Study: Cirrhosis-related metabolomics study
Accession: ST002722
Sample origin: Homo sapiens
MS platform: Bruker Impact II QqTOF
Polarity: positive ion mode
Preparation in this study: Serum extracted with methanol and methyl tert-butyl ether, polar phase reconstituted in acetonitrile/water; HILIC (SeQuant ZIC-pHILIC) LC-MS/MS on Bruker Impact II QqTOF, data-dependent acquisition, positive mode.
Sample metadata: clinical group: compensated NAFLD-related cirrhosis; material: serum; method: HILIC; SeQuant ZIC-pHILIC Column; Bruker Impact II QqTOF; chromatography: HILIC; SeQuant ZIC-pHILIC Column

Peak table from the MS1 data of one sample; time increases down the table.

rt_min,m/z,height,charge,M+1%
30.16,297.279,3.8e2,-,-
30.18,147.114,5.1e2,-,-
30.18,126.056,5.0e2,-,-
30.20,191.165,2.3e3,-,-
30.24,91.055,6.8e2,-,-
30.24,758.570,4.3e2,-,-
30.28,382.083,5.2e2,-,-
30.29,130.087,6.2e2,-,-
30.29,297.276,4.7e2,-,-
30.32,314.146,4.3e2,-,-
30.34,115.113,1.3e3,-,-
30.34,136.062,4.9e2,-,-
30.34,495.939,4.4e2,-,-
30.36,89.060,5.7e2,-,-
30.38,315.235,6.0e2,-,-
30.39,200.165,4.6e2,-,-
30.41,522.954,7.1e2,-,-
30.44,114.092,7.2e2,-,-
30.46,331.285,6.6e2,-,-
30.50,339.346,5.9e2,-,-
30.52,115.073,5.1e2,-,-
30.52,211.169,4.7e2,-,-
30.54,89.060,5.1e2,-,-
30.56,239.148,5.2e2,-,-
30.58,126.056,8.2e2,-,-
30.58,210.088,6.7e2,-,-
30.58,136.063,6.3e2,-,-
30.58,200.166,5.5e2,-,-
30.58,91.054,5.4e2,-,-
30.60,340.036,7.8e2,-,-
30.60,144.983,3.7e2,-,-
30.62,102.127,4.7e2,-,-
30.64,113.060,5.0e2,-,-
30.65,681.479,9.5e2,-,-
30.66,433.242,6.9e2,-,-
30.69,229.199,6.6e2,-,-
30.69,664.456,5.4e2,-,-
30.70,368.067,8.9e2,-,-
30.70,364.048,5.5e2,-,-
30.79,723.938,6.4e2,-,-
